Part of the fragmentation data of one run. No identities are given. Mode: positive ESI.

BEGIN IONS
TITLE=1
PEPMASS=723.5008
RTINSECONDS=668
87.0387 12
101.0723 16
120.9656 13
139.1101 13
149.0035 15
162.1040 15
184.0805 14
190.0181 13
203.1359 14
204.1311 12
244.9490 13
267.2734 13
285.2319 14
407.3109 12
447.3002 12
469.4156 16
539.5217 12
544.4539 12
605.5411 14
606.5677 21
619.0148 12
628.5307 12
651.3925 13
657.5026 19
677.4160 12
719.4637 13
720.5991 13
723.5016 100
END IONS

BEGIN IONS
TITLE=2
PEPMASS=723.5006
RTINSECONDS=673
109.1041 10
125.0576 10
173.1516 10
176.1570 12
184.0723 12
186.9585 9
233.1757 15
267.2668 11
277.2211 10
278.2216 10
285.2921 11
287.2530 13
312.2606 14
341.3014 16
467.2540 26
469.2758 34
470.2696 11
496.3607 10
497.2788 10
510.3782 11
561.4542 10
601.2253 10
605.5477 16
627.5406 23
655.5284 17
657.5164 17
691.3943 10
723.5038 100
END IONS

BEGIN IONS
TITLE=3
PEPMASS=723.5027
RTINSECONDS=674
95.0833 14
99.0480 12
119.0866 12
125.1378 13
133.0616 10
134.9867 12
139.0612 10
144.0682 12
160.1309 10
184.0725 11
262.2632 10
283.2179 11
285.2390 14
313.1976 11
313.2785 10
418.2480 12
467.2636 19
469.2794 23
471.2870 11
495.3050 17
507.4192 11
538.0490 10
605.5527 17
606.5459 16
627.5437 16
664.1027 12
685.4361 15
723.5048 100
END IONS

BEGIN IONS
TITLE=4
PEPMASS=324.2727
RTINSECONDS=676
99.0140 16
112.0200 8
113.0301 9
140.0473 6
155.0771 8
159.0884 10
164.0790 11
172.0729 10
185.8891 5
188.0664 10
210.1303 8
237.1039 7
239.0854 12
256.1818 7
265.7836 7
268.1384 9
296.1754 8
305.0259 8
313.1655 5
324.2726 100
END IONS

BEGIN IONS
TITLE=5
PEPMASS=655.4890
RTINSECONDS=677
90.9824 8
95.0856 6
111.0769 6
133.0873 4
135.0161 7
147.1331 6
176.0351 6
202.1272 6
249.1599 5
255.9870 5
271.2650 5
319.2298 5
320.2184 5
335.2487 4
339.1845 7
340.3041 7
375.2479 6
381.8473 5
423.9979 6
427.0428 5
463.1894 5
503.2966 6
567.5024 7
589.0367 6
595.5097 5
599.4796 5
652.7503 6
655.4901 100
END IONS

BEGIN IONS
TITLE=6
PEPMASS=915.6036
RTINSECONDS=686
123.1139 9
145.0479 19
146.0488 9
165.1689 8
199.0572 11
215.1608 11
226.9496 8
294.9124 9
300.2654 10
306.9361 8
315.1507 11
357.9466 9
386.8583 10
388.2727 8
397.2870 9
398.3120 8
413.8055 10
415.3030 12
521.9377 8
544.5396 10
626.4335 13
632.5032 9
650.4062 11
711.4984 9
907.4136 11
912.7554 12
913.5558 8
915.6057 100
END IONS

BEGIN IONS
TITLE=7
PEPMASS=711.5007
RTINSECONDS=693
95.0896 16
97.0321 19
97.0967 16
99.0418 15
101.0712 37
103.0340 14
109.0984 16
117.9583 14
127.0437 15
132.0987 14
161.0928 13
207.0493 14
232.8952 13
241.2169 15
243.1194 19
260.1644 15
311.2892 15
313.2740 23
332.3263 17
392.9713 15
423.1721 15
455.2611 37
456.2612 20
470.2802 15
483.2844 25
607.3815 14
665.3358 16
711.4998 100
END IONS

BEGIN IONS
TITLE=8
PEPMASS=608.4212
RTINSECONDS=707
82.9393 8
132.1013 8
135.0006 13
149.1274 7
191.1488 8
218.9203 8
226.9548 11
234.8841 8
252.2509 8
255.2262 8
261.2216 7
265.1653 9
267.0948 7
282.2885 8
282.3167 12
283.3168 8
313.2776 9
326.2454 8
339.2922 8
400.9929 8
403.2052 7
465.5261 10
538.6069 7
591.4923 10
599.4530 8
605.4741 18
606.4678 11
608.4229 100
END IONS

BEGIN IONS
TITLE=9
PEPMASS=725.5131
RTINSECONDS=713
87.0404 18
89.0550 14
107.0847 17
117.0877 25
120.9654 16
127.0729 15
135.1180 15
137.1335 20
138.1247 18
145.1029 16
147.1117 15
221.2259 20
283.2682 19
286.2327 14
296.1716 15
411.3642 16
459.0540 19
469.2741 24
497.3101 19
525.5056 20
587.5624 17
592.5409 17
627.5347 20
658.5034 20
686.4372 16
707.6285 19
723.6564 16
725.5119 100
END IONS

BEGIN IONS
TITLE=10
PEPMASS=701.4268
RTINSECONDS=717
87.0479 13
115.0711 12
147.1190 12
178.1651 11
211.0937 13
227.1969 20
307.3075 10
322.2643 13
353.2588 13
367.3478 11
397.2827 12
490.3686 11
496.2629 15
503.0035 12
512.2673 12
570.9327 11
576.4919 21
623.1703 11
623.3441 13
626.4100 15
630.2219 14
631.5040 17
632.4896 11
645.3656 100
645.5447 13
646.3751 95
647.3762 23
698.5958 11
END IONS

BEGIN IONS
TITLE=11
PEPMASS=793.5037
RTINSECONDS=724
119.0775 10
190.2128 14
218.0887 16
219.1233 11
236.0952 11
248.1674 12
251.2521 11
260.1588 10
264.3017 13
265.2495 12
278.2253 11
469.2820 19
470.2831 11
497.3185 10
518.3723 11
615.5283 10
656.6699 10
725.4454 13
725.5190 100
726.5198 45
727.5246 22
728.5381 11
731.7180 10
735.4600 12
747.5018 11
776.7308 10
790.7188 13
791.5992 13
END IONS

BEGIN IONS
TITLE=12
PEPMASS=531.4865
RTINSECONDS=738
105.0742 13
140.9073 16
152.9776 20
162.9985 15
173.0574 11
181.9530 11
189.0163 10
190.9288 12
194.0010 14
204.9212 15
216.9215 11
216.9479 14
226.9462 25
237.0733 16
242.0051 13
252.1789 12
252.8802 10
260.1552 11
267.9268 13
272.1604 11
273.0696 13
274.1119 18
338.1320 15
375.8896 13
395.0277 11
416.2129 12
487.3888 10
531.4816 100
END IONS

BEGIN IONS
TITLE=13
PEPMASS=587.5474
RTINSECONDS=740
103.1229 13
148.9353 12
162.9933 22
182.8765 16
190.0205 15
215.1653 11
216.9234 12
216.9477 11
226.9499 19
240.9825 11
254.0638 11
273.2041 13
283.1570 11
287.2527 11
291.8667 11
296.9933 13
300.8082 11
303.1884 11
310.3117 12
311.3211 16
318.0139 14
380.8078 12
419.3495 12
442.9451 11
535.3076 11
574.0338 13
585.5294 19
587.5462 100
END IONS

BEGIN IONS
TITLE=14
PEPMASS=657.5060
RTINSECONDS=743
103.0078 9
121.0616 12
133.0807 11
134.9984 12
147.1116 10
156.9939 11
158.9653 11
196.8715 10
233.0408 12
239.9712 10
245.2224 11
275.8785 10
283.2606 10
310.8931 11
315.9574 10
318.2264 11
320.2260 12
373.2273 9
387.9749 11
403.3519 12
415.9894 9
455.4110 9
587.7069 11
588.4648 14
598.5125 10
654.4744 9
655.4868 9
657.5049 100
END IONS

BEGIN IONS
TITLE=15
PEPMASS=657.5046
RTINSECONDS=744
87.0402 20
117.0852 19
133.0804 19
137.1378 16
153.1442 21
157.1231 15
164.0172 17
221.1425 19
222.1546 16
226.9491 17
227.2008 19
242.2919 15
263.2672 18
301.2280 15
317.2035 19
318.2185 16
319.2146 27
322.0170 18
339.2852 17
378.0071 16
382.3016 18
394.9788 15
395.8840 16
495.4485 21
503.3274 19
528.8863 16
587.4674 21
657.5042 100
END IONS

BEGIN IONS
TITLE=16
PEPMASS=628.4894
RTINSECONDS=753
95.0838 6
135.1180 5
148.0027 5
155.0027 5
155.1042 5
155.1462 5
173.1304 5
260.1709 6
269.9673 5
294.9958 6
313.2761 9
313.3128 5
314.2776 6
319.0425 4
352.0826 4
360.0309 5
382.0616 4
456.3914 5
527.2477 5
560.5022 100
560.5933 6
561.4473 5
561.5049 42
562.3109 5
562.5064 15
564.2924 5
577.5442 4
625.3124 5
END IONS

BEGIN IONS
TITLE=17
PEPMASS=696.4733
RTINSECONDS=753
90.9769 9
109.0935 5
110.0591 7
200.1203 7
209.9024 7
216.9183 5
226.9571 6
226.9960 5
229.1395 5
230.9876 6
233.0530 6
269.9477 5
302.8802 5
307.9698 6
342.2049 5
383.3465 6
415.0047 6
560.5016 100
560.5787 11
561.5018 54
561.5804 6
561.6181 8
562.5174 20
563.5009 7
623.3734 6
691.9734 11
694.4281 5
694.6376 7
END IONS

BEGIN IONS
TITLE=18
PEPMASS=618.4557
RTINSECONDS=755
87.0380 8
175.0336 7
177.1174 6
191.1802 9
227.1266 6
236.2398 7
247.0016 6
265.2731 8
283.2589 8
295.1922 7
299.1502 7
305.1696 10
309.1657 7
337.2894 6
338.3087 6
354.3053 6
365.2643 12
429.2106 7
530.4126 6
549.4565 6
560.3248 8
560.4986 100
560.6068 7
561.5066 54
562.5040 9
563.5528 7
615.5760 19
616.5925 12
END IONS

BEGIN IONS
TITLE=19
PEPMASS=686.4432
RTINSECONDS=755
101.0575 16
120.9603 12
147.0505 13
161.9736 19
163.1497 13
164.0061 15
177.1069 29
237.2247 12
246.1152 12
265.2505 11
311.2595 13
312.2984 12
313.2899 13
392.9179 17
417.2448 12
431.8793 15
443.7166 16
449.4297 13
560.4982 100
560.5949 12
561.5015 62
562.4980 15
584.3926 12
641.3402 14
641.5466 13
683.5086 19
684.4516 12
684.5917 14
END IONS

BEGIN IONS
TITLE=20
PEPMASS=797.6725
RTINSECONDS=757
152.0297 4
168.0080 6
185.0792 5
258.1449 8
259.1552 4
260.1637 100
261.1672 31
262.1666 5
262.2040 4
265.2712 4
302.0226 4
340.2804 4
462.3261 4
480.3653 4
499.3403 4
523.3701 5
560.4980 18
560.6218 4
561.4973 9
561.5300 4
562.5062 4
563.5085 4
587.3932 4
593.5279 4
622.4402 5
633.4956 4
700.7123 4
795.5092 4
END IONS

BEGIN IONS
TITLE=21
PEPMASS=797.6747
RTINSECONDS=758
50.9380 6
104.0071 5
131.0386 6
141.0867 4
147.0154 4
225.9045 5
227.1258 8
249.1324 4
258.1455 7
260.1646 100
260.7166 5
261.1678 22
262.1712 4
297.2917 4
325.2726 4
427.3171 5
467.3586 4
480.3662 4
560.5005 12
561.5084 8
562.5098 5
562.6180 5
592.5008 4
660.5154 5
739.5339 4
739.6590 6
794.4989 4
795.5060 4
END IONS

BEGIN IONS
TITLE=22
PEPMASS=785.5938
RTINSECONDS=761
87.0420 14
124.0841 10
131.0710 8
158.9612 8
213.0053 10
244.1634 11
245.9527 9
249.1587 9
260.1628 9
308.2507 8
313.2673 12
317.0626 7
370.2931 10
465.3602 9
495.3624 7
524.3335 9
527.3383 13
537.3775 8
560.5039 100
561.5087 17
601.4990 8
661.5610 9
736.3951 8
780.6993 8
781.6995 7
783.5686 27
783.6995 11
785.5936 32
END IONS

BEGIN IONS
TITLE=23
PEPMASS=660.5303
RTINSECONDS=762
85.0988 21
120.9675 20
124.0818 22
127.1094 17
145.0868 20
145.9982 22
164.0069 18
178.1288 18
211.2044 21
233.1695 18
252.2683 18
258.1497 20
264.2636 24
291.2332 23
317.2148 17
319.2253 18
326.2390 21
328.8510 20
369.3563 22
458.0686 18
459.2750 22
467.2444 22
509.3521 20
517.4126 18
543.4355 20
578.0012 23
591.5087 27
660.5287 100
END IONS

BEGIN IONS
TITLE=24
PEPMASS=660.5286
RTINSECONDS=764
109.1062 17
115.0703 22
120.9656 28
124.0858 21
157.1263 16
197.1118 17
248.1295 17
258.9351 16
264.2692 32
283.1774 16
311.2497 22
369.3436 16
385.1810 16
442.2221 16
463.3280 20
486.7486 25
495.4337 17
521.3496 22
521.4642 20
525.4335 17
548.5365 21
616.3713 16
621.0093 17
626.6248 17
632.8954 20
658.4534 16
658.5210 25
660.5291 100
END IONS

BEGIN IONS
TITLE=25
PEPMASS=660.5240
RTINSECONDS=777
90.9787 11
117.0888 13
134.0892 9
162.0453 9
166.0938 13
178.1622 10
225.2143 9
237.2197 10
241.1241 10
243.0882 10
262.2010 12
262.9387 9
273.1774 12
280.2636 11
321.2383 9
378.2628 10
439.2061 39
495.2653 100
496.2704 16
519.5523 9
521.4571 9
551.3246 66
552.3368 17
553.3616 9
563.3668 9
607.3926 40
608.3846 17
660.5278 27
END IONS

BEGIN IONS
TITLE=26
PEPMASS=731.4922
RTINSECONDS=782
131.0311 7
133.0802 8
211.1072 6
226.9464 7
264.1805 8
270.8194 6
299.1967 9
299.2471 7
335.9370 7
406.3222 8
432.9260 6
560.1802 8
569.1979 9
583.0922 6
607.3882 10
634.3831 8
661.5300 6
663.4611 11
664.5050 6
683.4736 7
685.4260 11
686.4347 100
686.5693 7
687.0422 7
687.4417 100
687.5403 7
688.4396 23
728.4768 6
END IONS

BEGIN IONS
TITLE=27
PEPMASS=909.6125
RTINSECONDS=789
122.9810 9
123.1221 9
124.0859 21
163.1330 11
206.0868 12
206.1430 10
223.9487 9
226.9489 9
240.0977 10
244.1691 15
246.1169 10
247.1321 9
247.1666 100
248.1751 15
291.0184 9
303.9852 10
304.9738 9
478.8772 9
547.9982 10
558.8428 9
604.7689 9
629.2694 9
705.7637 9
706.0384 9
706.4327 17
753.5803 9
774.7529 9
907.6304 10
END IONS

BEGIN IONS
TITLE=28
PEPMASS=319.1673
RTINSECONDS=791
87.0498 10
90.9732 7
101.0702 12
107.0601 10
110.0822 9
157.0614 8
158.0720 8
161.0552 13
169.0845 8
175.1084 10
184.8903 12
196.1027 9
197.0866 11
210.1015 7
210.1216 10
212.1084 10
213.1141 46
214.1169 24
219.1053 10
225.1164 8
230.1309 9
237.1142 17
238.1129 8
239.1069 11
260.1631 8
261.1083 10
278.1395 16
319.1671 100
END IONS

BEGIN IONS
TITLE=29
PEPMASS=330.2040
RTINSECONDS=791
50.9777 11
82.0183 11
82.1174 15
83.0575 14
88.8749 18
90.9806 15
91.0622 13
107.0588 14
124.0845 100
124.1121 15
125.0805 16
148.0871 45
149.0723 15
150.1190 13
164.0939 13
165.1121 57
166.0971 23
175.0555 17
175.8297 13
188.1233 19
189.1134 32
206.1413 12
207.1216 17
208.1302 26
228.1415 16
229.8441 13
230.1486 11
257.1654 15
END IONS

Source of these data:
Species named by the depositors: Homo sapiens
MS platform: maXis
Preparation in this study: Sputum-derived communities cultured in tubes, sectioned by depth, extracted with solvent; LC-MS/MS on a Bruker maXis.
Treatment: untreated
Material: sputum culture section
Project: 3D WinCF Tubes
Tags: cystic fibrosis
